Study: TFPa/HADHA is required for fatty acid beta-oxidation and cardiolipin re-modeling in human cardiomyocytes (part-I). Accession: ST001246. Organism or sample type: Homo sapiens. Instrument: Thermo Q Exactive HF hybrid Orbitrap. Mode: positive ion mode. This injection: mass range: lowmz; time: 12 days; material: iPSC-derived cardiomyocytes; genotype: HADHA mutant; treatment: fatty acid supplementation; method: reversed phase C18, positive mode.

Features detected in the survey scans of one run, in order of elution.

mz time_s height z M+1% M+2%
214.9530 575 2.5e5 - - -
214.1093 575 2.0e5 - - -
216.0946 576 8.4e5 - - -
369.3519 576 2.0e5 - - -
409.3830 577 1.1e6 1 41 -
873.6953 577 6.5e5 - - -
688.6038 577 2.0e5 1 32 -
214.0775 577 1.4e6 - - -
159.0303 577 6.8e5 - - -
214.0801 577 1.2e6 - - -
214.0740 577 4.3e5 - - -
899.7103 578 1.4e6 1 58 -
279.1450 578 3.8e5 - - -
708.6658 578 3.2e5 1 71 -
938.8168 578 1.9e5 - - -
882.7552 578 1.9e5 - - -
130.1534 579 2.1e5 - - -
149.0196 579 4.6e5 - - -
214.1007 580 7.3e5 - - -
213.2310 580 2.3e5 - - -
227.2064 580 2.3e5 - - -
239.2248 580 2.2e5 - - -
823.6792 581 8.3e5 - - -
480.3959 581 2.1e5 - - -
149.0305 581 2.0e5 - - -
1042.8798 581 2.1e5 - - -
926.7290 583 2.6e6 - - -
977.7570 583 9.2e5 1 72 29
825.8172 583 2.6e5 - - -
977.8339 583 1.8e5 - - -
1004.8638 583 6.5e5 1 72 -
991.8528 583 5.3e5 - - -
1022.8181 583 5.0e5 1 91 -
941.7005 584 3.5e5 - - -
990.8489 584 9.0e5 - - -
1030.8798 584 4.9e5 1 81 35
214.0723 584 3.6e5 - - -
996.8009 584 2.9e5 - - -
967.7148 584 2.7e5 1 79 -
1002.8471 584 2.0e5 1 68 -
1016.8645 585 7.2e5 - - -
851.7012 585 4.4e5 1 15 -
279.1771 585 3.2e5 - - -
976.8283 585 2.6e5 - - -
210.0842 585 1.9e5 - - -
135.0838 586 5.7e5 - - -
849.6943 586 2.3e6 1 60 -
1017.8674 586 5.5e5 - - -
214.1053 586 3.8e5 - - -
929.8355 586 3.5e5 1 46 -
214.1018 586 9.1e5 - - -
914.8169 587 7.1e5 1 81 32
714.6188 587 2.9e5 1 66 -
912.8009 587 2.2e5 - - -
928.8314 587 6.2e5 - - -
1004.7751 587 2.4e5 - - -
865.6686 587 2.3e5 - - -
838.7861 589 2.7e5 - - -
927.8201 589 2.4e5 - - -
153.1386 589 2.1e5 - - -
768.7074 589 1.8e6 1 51 19
940.8330 589 1.6e6 1 61 23
954.8475 589 1.0e6 1 70 21
891.6840 589 4.3e5 1 44 18
214.0737 589 3.7e5 - - -
773.6628 589 3.6e5 1 45 -
214.0848 590 2.0e6 - - -
279.1523 590 7.7e5 1 12 -
212.0743 590 4.2e5 - - -
799.6787 590 1.1e6 1 54 19
982.8705 590 3.2e5 - - -
953.8352 590 2.7e5 - - -
217.6847 590 2.2e5 - - -
577.5189 590 2.1e5 - - -
864.8019 591 8.5e5 1 70 9
926.8133 591 4.3e5 - - -
904.7349 591 3.3e5 - - -
879.8216 591 2.4e5 - - -
934.7858 591 1.9e5 - - -
130.1644 591 3.2e5 - - -
938.8137 591 2.3e5 - - -
304.2109 592 2.7e5 - - -
214.9532 592 2.2e5 - - -
575.5035 592 2.2e5 - - -
213.2310 592 1.9e5 - - -
966.8487 593 2.1e6 1 67 22
980.8635 593 1.2e6 1 69 -
1006.8794 593 8.4e5 - - -
601.5190 593 7.7e5 1 44 -
603.5350 593 6.3e5 1 46 -
917.6989 593 5.6e5 1 53 -
952.8309 593 4.8e5 - - -
878.8162 593 4.2e5 - - -
224.1884 593 3.7e5 2 26 -
944.7193 593 3.0e5 - - -
797.7331 593 2.9e5 - - -
230.6924 593 2.4e5 - - -
224.4392 593 2.4e5 - - -
224.1953 593 2.0e5 - - -
959.6834 593 2.0e5 - - -
939.8194 593 1.9e5 - - -
992.8644 593 1.5e6 1 63 27
1008.8865 593 2.1e5 - - -
1024.8328 594 1.8e6 1 71 28
891.8206 594 9.9e5 - - -
1029.7877 594 3.0e5 - - -
930.7509 594 2.0e5 - - -
135.0838 595 5.9e5 - - -
985.6999 596 1.9e5 - - -
859.7585 596 1.8e5 - - -
825.6944 596 2.6e6 1 51 14
998.8172 596 2.5e6 1 75 -
928.7445 596 2.5e6 - - -
890.8175 596 1.5e6 - - -
1003.7724 596 4.5e5 1 84 -
978.8456 596 3.0e5 1 54 -
904.8322 597 6.7e5 1 85 28
1007.8831 597 5.7e5 - - -
892.8237 597 3.5e5 - - -
943.7149 597 3.5e5 - - -
825.8168 597 3.4e5 1 52 -
301.1946 597 2.4e5 - - -
214.0737 598 4.7e5 - - -
214.1094 598 2.5e5 - - -
214.1019 598 9.4e5 - - -
214.0335 598 2.0e5 - - -
214.0801 598 1.1e6 - - -
930.8479 599 1.1e6 1 56 19
752.7127 599 3.0e5 1 56 -
903.8191 599 2.6e5 - - -
868.6870 599 2.0e5 - - -
916.8330 599 2.0e6 1 60 19
130.1636 599 3.1e5 - - -
211.6849 599 2.5e5 - - -
888.8000 599 2.2e5 - - -
876.7951 600 3.6e5 - - -
858.7544 600 2.6e5 - - -
885.7735 600 3.6e5 - - -
867.6836 600 3.5e5 - - -
929.8350 600 3.2e5 - - -
192.0736 600 2.6e5 - - -
915.8208 600 2.0e5 - - -
1051.8514 601 3.1e5 1 51 -
368.2702 601 2.3e5 - - -
142.0039 601 2.2e5 - - -
696.5776 601 2.1e5 - - -
690.6187 602 2.2e6 1 58 17
893.6992 602 3.2e5 - - -
695.5744 602 2.5e5 - - -
884.7694 602 5.0e5 - - -
447.3471 603 2.7e5 - - -
214.1018 603 9.4e5 - - -
1033.8988 603 5.5e5 1 49 -
124.0870 603 3.3e5 - - -
910.7852 603 4.6e5 - - -
1050.8485 603 4.5e5 - - -
716.6342 603 3.6e5 1 70 -
195.1227 603 3.3e5 - - -
1005.8661 603 2.6e5 - - -
782.7242 603 2.2e5 - - -
1011.7151 604 1.9e5 1 86 -
1018.8801 604 1.6e6 1 68 35
1058.9114 604 6.4e5 1 78 42
969.7309 604 4.5e5 1 67 -
283.2745 604 3.9e5 - - -
1030.8777 604 2.2e5 1 75 -
214.0315 604 2.1e5 - - -
1044.8956 605 1.0e6 1 87 35
1032.8952 605 9.4e5 - - -
1004.8617 605 4.0e5 - - -
237.1960 605 3.3e5 - - -
130.1648 605 3.0e5 - - -
243.6999 605 2.7e5 - - -
237.4469 605 2.4e5 - - -
243.9509 605 2.1e5 - - -
237.2033 605 2.0e5 - - -
808.7389 605 3.6e5 1 61 -
995.7463 605 3.4e5 - - -
419.3155 605 2.2e5 - - -
214.0739 606 5.0e5 - - -
984.8877 607 3.5e5 - - -
214.1055 607 3.1e5 - - -
911.7888 607 2.8e5 - - -
880.7353 607 2.4e5 - - -
835.7581 607 4.8e5 1 20 -
890.8173 607 2.7e5 - - -
436.3417 607 2.0e5 - - -
214.0801 608 1.2e6 - - -
826.6980 608 2.4e5 - - -
279.1524 609 7.2e5 - - -
860.7704 609 6.8e5 - - -
930.8459 609 6.3e5 - - -
834.7550 609 6.3e5 - - -
1006.7914 609 5.1e5 - - -
218.0845 609 2.2e5 - - -
214.1014 609 6.9e5 - - -
603.5351 609 4.2e5 1 38 -
987.7154 609 3.4e5 - - -
920.7185 609 3.0e5 - - -
918.8411 609 2.6e5 - - -
